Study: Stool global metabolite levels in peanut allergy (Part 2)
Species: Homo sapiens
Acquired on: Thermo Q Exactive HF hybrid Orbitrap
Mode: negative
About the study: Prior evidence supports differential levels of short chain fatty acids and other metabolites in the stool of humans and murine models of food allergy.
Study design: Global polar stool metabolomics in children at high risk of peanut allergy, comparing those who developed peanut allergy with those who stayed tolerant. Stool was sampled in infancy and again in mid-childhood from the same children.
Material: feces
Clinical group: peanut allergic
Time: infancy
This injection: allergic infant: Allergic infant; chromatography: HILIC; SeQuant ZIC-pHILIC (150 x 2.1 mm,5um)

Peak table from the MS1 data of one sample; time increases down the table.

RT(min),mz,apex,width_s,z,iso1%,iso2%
5.49,123.9012,5.7e4,30,-,-,-
5.49,157.0517,5.5e4,6,-,-,-
5.49,261.9850,5.1e4,10,-,-,-
5.49,92.0206,4.8e4,20,-,-,-
5.49,98.0237,4.2e4,26,-,-,-
5.49,454.1229,4.1e4,6,-,-,-
5.52,126.9521,2.7e5,14,-,-,-
5.52,271.0571,2.3e5,19,-,-,-
5.52,135.9889,1.9e5,15,-,-,-
5.52,360.1257,1.7e5,15,-,-,-
5.52,171.0657,1.5e5,14,-,-,-
5.52,291.1019,1.4e5,25,-,-,-
5.52,93.0334,1.3e5,31,-,-,-
5.52,101.0235,1.1e5,15,-,-,-
5.52,178.0468,8.7e4,15,-,-,-
5.52,278.1224,6.9e4,10,-,-,-
5.52,329.1827,5.9e4,18,-,-,-
5.52,359.1299,5.5e4,6,-,-,-
5.52,200.0022,5.1e4,9,-,-,-
5.54,212.0016,2.2e5,15,-,-,-
5.54,197.0679,1.2e5,22,-,-,-
5.54,567.3178,1.0e5,21,-,-,-
5.54,258.9610,1.0e5,18,-,-,-
5.54,260.9593,9.3e4,17,-,-,-
5.54,147.0971,8.1e4,27,-,-,-
5.54,429.1184,7.1e4,14,-,-,-
5.54,80.0107,7.0e4,93,-,-,-
5.54,312.1673,6.8e4,15,-,-,-
5.54,228.1436,6.1e4,10,-,-,-
5.54,172.0610,5.7e4,14,-,-,-
5.54,95.9792,5.4e4,14,-,-,-
5.54,169.0976,5.2e4,13,-,-,-
5.54,251.1036,4.8e4,9,-,-,-
5.54,174.9852,4.7e4,9,-,-,-
5.54,107.8815,4.6e4,10,-,-,-
5.54,355.0273,4.6e4,17,-,-,-
5.54,96.2286,4.1e4,10,-,-,-
5.54,77.9455,4.0e4,10,-,-,-
5.54,135.0604,3.9e4,17,-,-,-
5.57,186.0552,1.4e5,17,-,-,-
5.57,267.0621,9.1e4,15,-,-,-
5.57,129.0549,8.8e4,13,-,-,-
5.57,88.0475,8.4e4,6,-,-,-
5.57,114.0675,8.1e4,19,-,-,-
5.57,624.3382,7.9e4,13,-,-,-
5.57,252.0657,6.7e4,10,-,-,-
5.57,393.1875,6.2e4,14,-,-,-
5.57,315.1671,6.0e4,14,-,-,-
5.57,227.0559,4.6e4,26,-,-,-
5.57,90.0266,4.5e4,21,-,-,-
5.57,332.1826,4.3e4,27,-,-,-
5.57,203.4319,4.1e4,14,-,-,-
5.59,433.1446,2.5e5,17,-,-,-
5.59,274.0934,1.7e5,30,-,-,-
5.59,165.9782,1.7e5,7,-,-,-
5.59,400.1259,1.5e5,18,1,17,-
5.59,222.0437,1.1e5,26,-,-,-
5.59,96.9686,1.0e5,15,-,-,-
5.59,221.1025,7.2e4,23,-,-,-
5.59,229.1442,6.3e4,21,-,-,-
5.59,503.2792,5.7e4,11,-,-,-
5.59,235.1368,5.1e4,15,-,-,-
5.59,167.0162,4.6e4,10,-,-,-
5.59,113.0348,4.4e4,25,-,-,-
5.61,311.0707,2.9e5,25,-,-,-
5.61,417.1261,1.9e5,19,1,31,-
5.61,311.6654,1.8e5,17,-,-,-
5.61,431.1224,1.5e5,19,1,39,-
5.61,121.0286,1.4e5,18,-,-,-
5.61,203.3767,1.4e5,11,-,-,-
5.61,283.2642,1.4e5,173,-,-,-
5.61,204.7593,1.3e5,11,-,-,-
5.61,115.0756,1.3e5,15,-,-,-
5.61,220.1782,1.2e5,56,-,-,-
5.61,247.0755,1.0e5,29,-,-,-
5.61,358.1696,8.6e4,15,-,-,-
5.61,178.5804,8.3e4,11,-,-,-
5.61,391.1120,7.7e4,18,-,-,-
5.61,433.2371,7.6e4,17,-,-,-
5.61,249.0491,6.9e4,20,-,-,-
5.61,416.1303,6.7e4,5,-,-,-
5.61,182.0278,6.6e4,23,-,-,-
5.61,232.1187,6.5e4,26,-,-,-
5.61,172.0608,6.4e4,28,-,-,-
5.61,369.1778,5.9e4,44,-,-,-
5.61,74.9896,5.7e4,5,-,-,-
5.61,151.0395,4.8e4,37,-,-,-
5.61,119.0706,4.2e4,10,-,-,-
5.61,129.0913,4.0e4,25,-,-,-
5.64,116.0497,2.3e5,17,-,-,-
5.64,135.0113,2.1e5,22,-,-,-
5.64,177.0763,2.0e5,31,-,-,-
5.64,233.0598,1.9e5,28,-,-,-
5.64,171.1383,1.1e5,20,-,-,-
5.64,199.1700,7.4e4,33,-,-,-
5.64,142.0655,7.0e4,21,-,-,-
5.64,209.0448,6.8e4,13,-,-,-
5.64,364.0931,5.8e4,8,-,-,-
5.64,344.6546,5.5e4,17,-,-,-
5.64,355.1173,5.3e4,11,-,-,-
